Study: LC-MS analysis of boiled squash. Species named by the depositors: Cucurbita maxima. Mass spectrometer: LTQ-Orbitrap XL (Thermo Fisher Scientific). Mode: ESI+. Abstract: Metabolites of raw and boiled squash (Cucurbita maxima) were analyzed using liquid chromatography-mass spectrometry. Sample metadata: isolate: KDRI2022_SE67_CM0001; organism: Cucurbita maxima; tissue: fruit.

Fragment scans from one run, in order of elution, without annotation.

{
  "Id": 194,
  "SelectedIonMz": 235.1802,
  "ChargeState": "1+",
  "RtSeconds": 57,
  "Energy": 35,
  "mz": [86.061,87.030],
  "intensity": [1.00,0.05]
}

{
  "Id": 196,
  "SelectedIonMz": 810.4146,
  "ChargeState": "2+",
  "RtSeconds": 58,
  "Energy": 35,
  "mz": [666.064,679.777,680.465,722.574,736.353,737.034,788.038,793.525,994.373,1065.427,1164.452,1165.531,1221.475,1222.540],
  "intensity": [0.20,0.49,0.43,0.19,1.00,0.78,0.23,0.12,0.08,0.16,0.30,0.19,0.15,0.08]
}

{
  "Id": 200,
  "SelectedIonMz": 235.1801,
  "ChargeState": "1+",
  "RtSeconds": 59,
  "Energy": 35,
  "mz": [86.017,87.057],
  "intensity": [1.00,0.05]
}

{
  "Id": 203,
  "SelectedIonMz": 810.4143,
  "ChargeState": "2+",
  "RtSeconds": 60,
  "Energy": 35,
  "mz": [666.133,679.778,680.514,722.565,727.725,736.392,737.040,788.029,793.088,1065.390,1164.516,1165.561,1221.507,1222.529],
  "intensity": [0.21,0.50,0.45,0.17,0.08,1.00,0.75,0.23,0.12,0.13,0.32,0.18,0.12,0.09]
}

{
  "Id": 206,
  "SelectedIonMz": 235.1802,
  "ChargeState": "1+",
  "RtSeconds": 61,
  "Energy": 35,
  "mz": [86.035,87.148],
  "intensity": [1.00,0.05]
}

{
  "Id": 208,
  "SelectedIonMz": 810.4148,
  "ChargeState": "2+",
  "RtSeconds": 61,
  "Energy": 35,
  "mz": [666.080,679.856,680.544,722.653,727.724,736.545,737.546,788.098,793.518,1065.430,1164.517,1165.493,1221.565,1222.516],
  "intensity": [0.15,0.35,0.28,0.14,0.06,1.00,0.13,0.18,0.09,0.11,0.20,0.13,0.08,0.05]
}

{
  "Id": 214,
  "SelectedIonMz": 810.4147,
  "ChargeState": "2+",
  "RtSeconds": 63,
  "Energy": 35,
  "mz": [666.095,679.788,680.511,722.637,736.363,737.020,787.869,788.535,793.164,1065.374,1164.434,1165.481,1221.487,1222.546],
  "intensity": [0.23,0.44,0.44,0.20,1.00,0.74,0.15,0.14,0.11,0.14,0.27,0.19,0.13,0.10]
}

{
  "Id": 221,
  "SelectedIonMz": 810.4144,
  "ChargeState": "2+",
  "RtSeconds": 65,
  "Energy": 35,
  "mz": [666.044,679.775,680.594,722.623,736.256,737.036,787.780,788.629,793.137,1065.401,1164.520,1165.525,1221.478,1222.569],
  "intensity": [0.26,0.56,0.43,0.22,1.00,0.92,0.17,0.15,0.12,0.15,0.37,0.21,0.14,0.10]
}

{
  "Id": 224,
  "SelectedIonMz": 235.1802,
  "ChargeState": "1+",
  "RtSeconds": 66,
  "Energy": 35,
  "mz": [86.076,87.061],
  "intensity": [1.00,0.05]
}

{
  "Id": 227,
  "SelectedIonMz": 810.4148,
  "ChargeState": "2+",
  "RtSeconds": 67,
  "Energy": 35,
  "mz": [666.092,679.831,680.483,722.413,723.058,736.323,737.064,787.866,788.658,1065.356,1066.467,1164.495,1165.557,1221.482],
  "intensity": [0.22,0.47,0.44,0.12,0.12,1.00,0.74,0.15,0.13,0.12,0.08,0.29,0.15,0.12]
}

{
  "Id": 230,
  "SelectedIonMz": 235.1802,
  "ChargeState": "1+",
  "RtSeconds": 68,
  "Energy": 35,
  "mz": [86.036,87.107],
  "intensity": [1.00,0.05]
}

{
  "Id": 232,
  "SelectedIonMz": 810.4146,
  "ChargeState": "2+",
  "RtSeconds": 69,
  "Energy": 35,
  "mz": [665.777,679.990,680.972,722.422,723.159,736.289,736.997,787.802,788.645,1065.453,1164.387,1165.508,1221.513,1222.578],
  "intensity": [0.16,0.89,0.14,0.14,0.13,1.00,0.91,0.15,0.17,0.12,0.36,0.19,0.17,0.12]
}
